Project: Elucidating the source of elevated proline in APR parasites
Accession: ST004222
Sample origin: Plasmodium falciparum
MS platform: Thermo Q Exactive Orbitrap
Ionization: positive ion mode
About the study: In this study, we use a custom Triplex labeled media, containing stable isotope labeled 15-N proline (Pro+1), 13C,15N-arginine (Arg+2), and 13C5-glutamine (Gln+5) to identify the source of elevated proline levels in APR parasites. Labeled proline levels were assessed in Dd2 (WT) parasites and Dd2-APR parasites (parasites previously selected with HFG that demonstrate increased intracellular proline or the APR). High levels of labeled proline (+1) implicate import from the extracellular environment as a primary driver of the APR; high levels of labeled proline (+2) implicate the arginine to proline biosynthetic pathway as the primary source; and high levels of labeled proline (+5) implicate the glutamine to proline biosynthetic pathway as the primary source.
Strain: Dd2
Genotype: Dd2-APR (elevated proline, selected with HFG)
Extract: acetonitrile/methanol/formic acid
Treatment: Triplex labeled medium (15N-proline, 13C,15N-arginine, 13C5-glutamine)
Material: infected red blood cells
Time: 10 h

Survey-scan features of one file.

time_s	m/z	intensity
851	722.432	1.7e5
851	756.750	1.6e5
851	658.481	1.5e5
851	688.321	2.5e5
851	722.051	1.7e5
852	756.501	3.3e5
852	658.437	1.6e5
852	719.095	1.8e5
852	758.403	2.2e5
852	755.747	1.5e5
853	658.612	3.7e5
853	722.239	2.1e5
853	755.099	1.8e5
853	688.822	1.6e5
853	755.050	2.3e5
853	756.350	1.7e5
853	719.143	2.0e5
854	721.622	2.0e5
854	758.501	1.8e5
855	720.577	2.1e5
855	756.653	1.6e5
855	687.865	1.6e5
855	756.451	2.0e5
855	754.248	1.8e5
855	720.336	2.0e5
855	688.867	1.7e5
856	758.452	1.7e5
856	720.426	1.7e5
859	755.101	1.8e5
859	214.171	1.6e5
859	757.004	1.9e5
859	658.656	2.4e5
859	754.901	1.5e5
859	214.009	1.6e5
860	688.412	2.3e5
861	757.504	3.3e5
863	719.050	1.7e5
863	77.038	4.2e5
864	757.554	2.3e5
864	720.384	1.7e5
